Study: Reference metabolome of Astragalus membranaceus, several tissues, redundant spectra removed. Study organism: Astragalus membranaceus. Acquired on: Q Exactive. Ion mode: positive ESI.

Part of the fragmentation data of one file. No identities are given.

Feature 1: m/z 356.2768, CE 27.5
57.0707 3
67.0550 7
69.0707 3
81.0705 6
97.0655 3
140.0682 6
156.0634 17
187.0816 10
188.0894 100
236.1990 6
268.2237 6
311.2428 13
312.2503 15
356.2788 41

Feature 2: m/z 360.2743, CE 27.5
59.0375 7
74.0608 100
174.1489 23
360.2746 38

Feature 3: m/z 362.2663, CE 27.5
57.0708 1
88.0761 1
132.1022 1
212.2374 25
256.2637 5
300.2903 8
320.2551 1
321.2593 14
335.7227 1
362.2662 100

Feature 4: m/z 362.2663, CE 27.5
300.2899 1
321.2580 1
362.2665 100

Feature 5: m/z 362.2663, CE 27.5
94.0810 1
110.0306 1
207.1227 1
286.9366 1
300.2897 5
320.2545 5
321.2599 27
338.2544 1
362.2661 100

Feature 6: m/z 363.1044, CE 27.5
73.0293 10
94.9299 9
119.0190 6
143.0192 7
161.0296 9
201.0612 22
231.0467 12
231.0713 12
249.0559 8
254.0789 9
303.0426 7
321.1037 20
345.1065 7
363.1086 100

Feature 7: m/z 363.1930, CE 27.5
67.0550 5
71.0861 2
81.0706 5
95.0861 3
107.0853 2
109.1017 4
119.0855 4
219.7879 3
246.9087 3
289.9503 2
363.1899 100

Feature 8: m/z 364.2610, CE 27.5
165.0619 3
174.1150 3
227.8505 2
249.7762 3
364.2608 100

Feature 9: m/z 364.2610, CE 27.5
52.0562 2
57.0708 4
59.0501 2
67.0913 2
89.0605 12
272.6976 3
364.2609 100

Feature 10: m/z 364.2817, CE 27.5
173.1942 1
278.2120 1
346.2662 1
364.2819 100

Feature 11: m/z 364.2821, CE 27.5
122.3275 1
222.1460 2
364.2823 100

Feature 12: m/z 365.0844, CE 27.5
68.9316 1
73.0377 1
177.0493 1
203.0521 2
275.0708 1
277.0042 1
336.3570 1
341.8213 1
356.7521 1
365.0834 100
